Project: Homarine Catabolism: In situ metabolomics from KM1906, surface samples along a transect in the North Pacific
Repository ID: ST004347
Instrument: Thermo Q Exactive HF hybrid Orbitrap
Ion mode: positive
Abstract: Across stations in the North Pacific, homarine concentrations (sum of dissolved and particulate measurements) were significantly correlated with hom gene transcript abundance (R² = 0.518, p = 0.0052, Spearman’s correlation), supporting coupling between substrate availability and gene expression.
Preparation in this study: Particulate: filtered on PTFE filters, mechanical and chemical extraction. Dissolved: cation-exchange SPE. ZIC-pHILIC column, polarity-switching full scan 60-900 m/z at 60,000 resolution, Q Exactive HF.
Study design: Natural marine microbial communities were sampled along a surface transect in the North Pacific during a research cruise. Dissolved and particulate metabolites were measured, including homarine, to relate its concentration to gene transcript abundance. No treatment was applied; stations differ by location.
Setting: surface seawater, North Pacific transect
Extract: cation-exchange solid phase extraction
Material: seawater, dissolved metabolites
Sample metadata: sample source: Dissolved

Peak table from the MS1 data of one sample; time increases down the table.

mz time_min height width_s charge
399.395 4.76 1.7e4 6 -
134.097 4.76 1.7e4 24 -
123.092 4.76 1.6e4 13 -
148.035 4.76 1.5e4 13 -
297.042 4.77 2.0e4 20 -
163.050 4.79 8.1e4 56 -
278.903 4.79 3.6e4 45 -
97.065 4.79 1.9e4 17 -
113.060 4.79 1.7e4 36 -
228.123 4.79 1.6e4 32 -
275.278 4.79 1.5e4 26 -
273.976 4.80 3.1e4 24 -
200.128 4.80 2.7e4 71 -
246.243 4.80 1.8e4 55 -
170.154 4.82 2.0e4 68 -
709.516 4.82 1.9e4 60 -
104.037 4.82 1.6e4 17 -
183.102 4.82 1.5e4 18 -
208.170 4.84 2.5e4 12 -
89.060 4.84 1.8e4 16 -
356.881 4.84 1.7e4 17 -
262.238 4.84 1.7e4 13 -
105.034 4.84 1.7e4 26 -
124.112 4.84 1.5e4 6 -
101.108 4.85 3.8e4 62 -
141.983 4.85 1.8e4 31 -
268.155 4.85 1.6e4 36 -
416.374 4.85 1.5e4 9 -
97.042 4.87 2.7e4 26 -
179.064 4.87 1.9e4 53 -
218.212 4.87 1.8e4 31 -
213.114 4.87 1.8e4 14 -
78.956 4.87 1.5e4 19 -
136.062 4.88 5.7e4 32 -
197.097 4.88 2.3e4 40 -
133.064 4.88 2.1e4 29 -
366.373 4.88 1.7e4 26 -
141.091 4.88 1.5e4 19 -
199.144 4.90 1.5e4 7 -
438.379 4.91 1.9e4 43 -
382.131 4.93 2.4e4 53 -
157.170 4.93 1.5e4 28 -
227.301 4.94 2.0e4 50 -
191.128 4.94 1.9e4 30 -
460.270 4.94 1.6e4 14 -
381.384 4.94 1.6e4 15 -
359.205 4.94 1.6e4 15 -
259.170 4.94 1.6e4 6 -
126.066 4.96 3.4e4 35 -
273.254 4.96 2.3e4 153 -
142.004 4.96 1.8e4 99 -
125.082 4.96 1.8e4 51 -
249.185 4.96 1.7e4 7 -
318.301 4.96 1.6e4 79 -
384.404 4.97 5.1e4 26 -
340.349 4.97 2.4e4 35 -
208.181 4.97 2.3e4 19 -
437.346 4.97 1.9e4 7 -
489.010 4.97 1.6e4 18 -
243.207 4.99 2.0e4 86 -
552.871 4.99 1.6e4 19 -
521.359 5.01 4.5e4 36 -
288.254 5.01 1.7e4 39 -
230.065 5.02 1.9e4 10 -
371.327 5.02 1.8e4 20 -
184.038 5.02 1.8e4 30 -
152.128 5.04 2.1e4 17 -
129.066 5.04 1.7e4 23 -
258.280 5.04 1.6e4 7 -
195.113 5.04 1.5e4 13 -
602.083 5.04 1.5e4 5 -
151.009 5.05 1.8e4 19 -
136.076 5.05 1.8e4 16 -
193.134 5.07 2.3e4 70 -
170.118 5.07 1.8e4 14 -
456.883 5.08 2.1e4 29 -
432.239 5.08 1.8e4 94 -
297.042 5.08 1.7e4 18 -
226.211 5.08 1.5e4 17 -
257.153 5.10 6.7e4 27 -
202.144 5.10 1.7e4 8 -
241.004 5.10 1.6e4 17 -
194.959 5.11 2.1e4 23 -
385.976 5.11 2.0e4 23 -
140.011 5.11 1.8e4 23 -
447.347 5.11 1.6e4 14 -
125.096 5.11 1.5e4 18 -
84.081 5.13 1.6e4 13 -
570.844 5.13 1.5e4 19 -
141.114 5.16 8.2e4 37 -
216.020 5.16 4.6e4 36 -
227.201 5.16 2.2e4 160 -
192.945 5.18 6.8e4 40 -
240.142 5.18 6.2e4 96 -
154.119 5.18 6.1e4 25 -
277.922 5.18 4.8e4 36 -
155.082 5.18 2.3e4 53 -
278.212 5.18 1.9e4 22 -
220.133 5.19 6.5e4 262 -
262.172 5.19 2.3e4 21 -
485.866 5.19 2.1e4 26 -
91.124 5.19 1.9e4 23 -
186.113 5.19 1.7e4 15 -
350.327 5.19 1.6e4 12 -
149.129 5.19 1.5e4 6 -
300.998 5.21 4.5e4 34 -
100.040 5.21 3.0e4 42 -
148.039 5.21 2.2e4 21 -
131.043 5.22 5.5e4 26 -
84.045 5.22 2.2e4 23 -
494.030 5.22 1.7e4 6 -
211.200 5.22 1.5e4 16 -
378.906 5.24 2.2e4 21 -
158.081 5.24 1.7e4 24 -
425.267 5.24 1.7e4 7 -
265.177 5.24 1.7e4 31 -
302.306 5.24 1.5e4 6 -
89.060 5.25 1.8e4 13 -
196.957 5.25 1.8e4 21 -
128.144 5.25 1.7e4 32 -
334.310 5.25 1.6e4 19 -
304.176 5.25 1.5e4 15 -
136.994 5.27 4.1e4 22 -
123.941 5.27 2.8e4 14 -
198.113 5.27 2.1e4 21 -
330.264 5.27 2.0e4 17 -
153.077 5.27 1.7e4 50 -
681.485 5.27 1.7e4 17 -
240.233 5.27 1.5e4 39 -
251.985 5.28 1.9e4 29 -
182.081 5.30 2.2e4 11 -
193.095 5.30 2.0e4 6 -
167.107 5.30 1.8e4 6 -
214.984 5.30 1.7e4 6 -
128.071 5.31 3.2e4 49 -
155.107 5.31 2.0e4 16 -
310.311 5.31 1.7e4 9 -
319.055 5.33 5.1e4 50 -
355.369 5.33 2.8e4 90 -
478.866 5.33 2.3e4 14 -
358.234 5.33 2.2e4 17 -
489.011 5.33 1.8e4 9 -
154.122 5.33 1.6e4 5 -
98.090 5.34 5.3e4 7 -
148.994 5.34 4.9e4 40 -
234.134 5.34 2.3e4 10 -
144.077 5.34 2.0e4 20 -
125.082 5.34 1.9e4 9 -
88.096 5.34 1.8e4 32 -
355.935 5.34 1.8e4 31 -
213.093 5.34 1.8e4 11 -
288.253 5.34 1.6e4 6 -
384.359 5.36 4.2e4 107 -
111.067 5.36 3.2e4 8 -
110.072 5.36 3.1e4 18 -
84.058 5.36 2.9e4 22 -
286.213 5.36 2.6e4 13 -
262.144 5.36 2.5e4 45 -
475.298 5.36 2.4e4 68 -
140.082 5.36 1.9e4 28 -
427.109 5.37 3.3e4 15 -
536.166 5.37 2.9e4 58 -
209.013 5.37 2.5e4 14 -
359.205 5.37 2.1e4 10 -
208.181 5.37 1.8e4 21 -
512.086 5.37 1.7e4 5 -
241.155 5.39 8.0e4 368 -
708.512 5.39 4.9e4 12 -
96.056 5.39 4.0e4 24 -
107.061 5.39 3.8e4 8 -
84.081 5.39 2.8e4 6 -
147.081 5.39 2.3e4 12 -
256.166 5.40 3.3e4 57 -
120.056 5.42 4.1e4 10 -
69.045 5.42 3.2e4 37 -
106.066 5.42 3.1e4 7 -
140.986 5.42 3.1e4 7 -
416.374 5.42 2.5e4 15 -
264.160 5.42 2.3e4 14 -
60.058 5.42 2.3e4 15 -
289.249 5.42 2.2e4 93 -
126.128 5.42 2.2e4 5 -
123.056 5.42 2.0e4 10 -
141.510 5.43 3.7e4 16 -
189.066 5.43 3.4e4 36 -
360.181 5.43 3.4e4 22 -
169.097 5.43 3.2e4 9 -
71.069 5.43 2.8e4 27 -
248.164 5.43 2.7e4 49 -
199.054 5.43 2.6e4 5 -
369.135 5.45 6.8e4 74 -
285.201 5.45 5.8e4 26 -
141.162 5.45 4.9e4 12 -
312.230 5.45 4.2e4 39 -
105.045 5.45 4.1e4 7 -
362.900 5.45 3.9e4 15 -
144.081 5.45 3.3e4 34 -
297.041 5.45 2.5e4 4 -
167.107 5.45 1.9e4 11 -
180.096 5.46 5.3e4 31 -
404.033 5.46 4.2e4 26 -
133.084 5.46 3.6e4 34 -
141.113 5.48 8.3e4 21 -
355.369 5.48 4.1e4 5 -
388.212 5.48 3.2e4 25 -
140.986 5.48 2.6e4 11 -
150.027 5.48 2.5e4 8 -
156.991 5.48 2.5e4 18 -
128.144 5.48 2.5e4 11 -
251.991 5.49 6.3e4 95 -
342.107 5.49 5.2e4 71 -
288.290 5.49 3.7e4 22 -
273.254 5.49 3.1e4 12 -
136.112 5.49 2.2e4 5 -
312.041 5.51 6.5e4 239 -
87.056 5.51 3.4e4 51 -
182.109 5.52 4.3e4 31 -
680.481 5.52 3.0e4 18 -
198.128 5.52 2.9e4 42 -
354.099 5.52 2.8e4 26 -
123.941 5.52 2.8e4 19 -
123.056 5.52 2.5e4 6 -
124.009 5.52 1.7e4 12 -
227.296 5.54 4.2e4 15 -
399.109 5.54 3.7e4 71 -
123.117 5.54 2.8e4 12 -
129.139 5.54 1.9e4 9 -
143.081 5.56 7.3e4 33 -
318.028 5.56 4.0e4 41 -
151.091 5.57 3.7e4 35 -
134.090 5.59 7.2e4 29 -
67.042 5.59 2.9e4 60 -
93.045 5.60 3.5e4 16 -
207.018 5.62 4.6e4 286 -
144.087 5.62 3.2e4 19 -
536.167 5.62 2.6e4 5 -
340.268 5.63 6.4e4 301 -
420.332 5.63 4.5e4 130 -
140.143 5.63 3.7e4 63 -
391.961 5.63 3.6e4 9 -
186.197 5.63 2.8e4 11 -
117.103 5.63 2.1e4 8 -
234.133 5.63 2.0e4 6 -
140.640 5.65 4.7e4 30 -
66.035 5.65 3.1e4 31 -
159.030 5.65 2.3e4 7 -
117.111 5.65 1.9e4 21 -
109.102 5.66 3.2e4 30 -
243.055 5.66 2.8e4 20 -
208.170 5.66 2.2e4 34 -
218.937 5.66 2.0e4 6 -
119.061 5.68 6.5e4 22 -
226.160 5.68 5.3e4 26 -
97.065 5.68 2.0e4 8 -
195.123 5.69 3.1e4 60 -
136.102 5.69 3.0e4 21 -
244.264 5.71 3.2e4 59 -
97.051 5.71 3.2e4 33 -
181.123 5.71 2.9e4 27 -
243.207 5.71 2.6e4 51 -
202.180 5.71 2.5e4 70 -
200.133 5.72 6.4e4 30 -
141.510 5.72 4.7e4 11 -
96.077 5.72 3.3e4 25 -
185.165 5.72 3.0e4 7 -
112.087 5.72 2.3e4 11 -
107.086 5.72 2.3e4 7 -
68.050 5.72 2.1e4 9 -
274.274 5.74 8.7e4 280 -
183.161 5.74 2.5e4 8 -
191.128 5.74 2.4e4 9 -
227.295 5.75 4.3e4 22 -
127.050 5.75 4.3e4 45 -
131.082 5.75 3.2e4 30 -
120.067 5.75 2.8e4 15 -
399.892 5.77 2.5e4 12 -
100.040 5.77 1.9e4 16 -
80.050 5.78 7.9e4 8 -
93.041 5.78 4.9e4 221 -
227.298 5.78 4.0e4 17 -
164.136 5.78 3.9e4 44 -
78.035 5.78 3.3e4 31 -
302.306 5.78 2.0e4 6 -
332.186 5.80 3.4e4 32 -
114.067 5.80 2.0e4 30 -
343.296 5.81 5.2e4 76 -
213.094 5.81 2.1e4 13 -
316.285 5.81 1.9e4 6 -
136.101 5.81 1.6e4 6 -
286.213 5.83 2.8e4 54 -
194.998 5.83 1.9e4 16 -
428.276 5.83 1.8e4 53 -
141.113 5.84 7.5e4 25 -
102.067 5.84 3.8e4 12 -
148.112 5.84 3.1e4 18 -
84.058 5.84 3.0e4 29 -
492.324 5.86 6.5e4 57 -
188.128 5.86 2.8e4 41 -
314.147 5.86 2.3e4 41 -
151.112 5.86 1.8e4 27 -
336.326 5.87 5.7e4 182 -
313.176 5.87 3.4e4 44 -
213.160 5.87 2.5e4 20 -
117.111 5.87 2.4e4 83 -
175.140 5.87 2.3e4 32 -
340.349 5.87 1.8e4 65 -
105.070 5.87 1.6e4 8 -
131.163 5.89 3.6e4 47 -
189.149 5.89 2.0e4 44 -
139.112 5.89 1.7e4 12 -
239.149 5.89 1.6e4 14 -
160.133 5.89 1.6e4 52 -
240.919 5.89 1.6e4 8 -
288.290 5.92 2.8e4 62 -
319.055 5.93 1.6e4 7 -
302.306 5.93 1.5e4 19 -
398.374 5.95 2.7e4 18 -
219.048 5.95 2.6e4 21 -
180.102 5.95 2.6e4 18 -
273.254 5.95 2.4e4 46 -
178.123 5.95 2.3e4 32 -
179.064 5.95 2.2e4 30 -
382.877 5.95 2.1e4 64 -
366.374 5.95 1.9e4 11 -
62.044 5.95 1.5e4 7 -
185.165 5.97 3.2e4 50 -
243.055 5.97 3.0e4 11 -
258.279 5.97 2.2e4 16 -
106.066 5.97 2.0e4 36 -
111.081 5.97 1.7e4 11 -
185.154 5.97 1.5e4 9 -
96.056 5.98 3.3e4 17 -
120.081 5.98 2.5e4 20 -
356.280 5.98 2.2e4 21 -
355.935 5.98 2.1e4 10 -
137.057 5.98 1.8e4 10 -
246.243 5.98 1.8e4 42 -
709.516 5.98 1.7e4 33 -
230.085 5.98 1.6e4 14 -
143.107 5.98 1.5e4 44 -
95.019 5.98 1.5e4 6 -
166.086 6.00 2.8e4 36 -
85.052 6.00 2.3e4 18 -
173.130 6.00 2.1e4 22 -
475.298 6.00 2.0e4 48 -
251.223 6.00 1.8e4 19 -
356.881 6.00 1.6e4 4 -
126.066 6.00 1.5e4 8 -
195.123 6.01 3.0e4 28 -
156.102 6.01 1.9e4 13 -
275.278 6.01 1.8e4 30 -
384.146 6.01 1.7e4 13 -
136.076 6.01 1.7e4 11 -
432.239 6.01 1.5e4 7 -
195.027 6.03 6.3e4 31 -
225.135 6.03 2.3e4 58 -
334.311 6.03 2.3e4 25 -
191.128 6.03 1.9e4 35 -
262.238 6.03 1.8e4 33 -
358.202 6.04 5.6e4 233 1
371.327 6.04 2.3e4 33 -
112.113 6.04 1.7e4 13 -
275.175 6.04 1.6e4 14 -
122.060 6.04 1.5e4 34 -
278.212 6.04 1.5e4 31 -
388.212 6.06 2.5e4 59 -
140.082 6.06 1.8e4 8 -
240.233 6.06 1.6e4 27 -
88.051 6.07 4.5e4 53 -
324.217 6.07 2.9e4 24 -
289.249 6.07 2.9e4 61 -
264.160 6.07 1.9e4 59 -
153.128 6.07 1.6e4 15 -
278.203 6.07 1.5e4 44 -
401.888 6.07 1.5e4 6 -
198.128 6.09 2.9e4 35 -
367.332 6.09 1.8e4 16 -
126.128 6.09 1.5e4 20 -
327.078 6.09 1.5e4 9 -
360.181 6.10 2.3e4 21 -
416.374 6.10 1.7e4 35 -
521.359 6.10 1.6e4 13 -
234.918 6.10 1.6e4 10 -
533.280 6.10 1.5e4 33 -
185.117 6.12 1.8e4 36 -
160.023 6.12 1.6e4 22 -
181.986 6.12 1.6e4 27 -
127.125 6.14 2.3e4 27 -
108.045 6.14 1.8e4 31 -
153.077 6.14 1.7e4 51 -
128.071 6.14 1.6e4 14 -
230.248 6.15 6.5e4 114 -
163.050 6.15 5.5e4 36 -
304.248 6.15 2.2e4 21 -
164.035 6.15 2.1e4 26 -
126.075 6.15 2.1e4 77 -
288.113 6.15 1.7e4 20 -
227.297 6.15 1.5e4 5 -
208.191 6.15 1.5e4 18 -
125.091 6.17 5.7e4 276 -
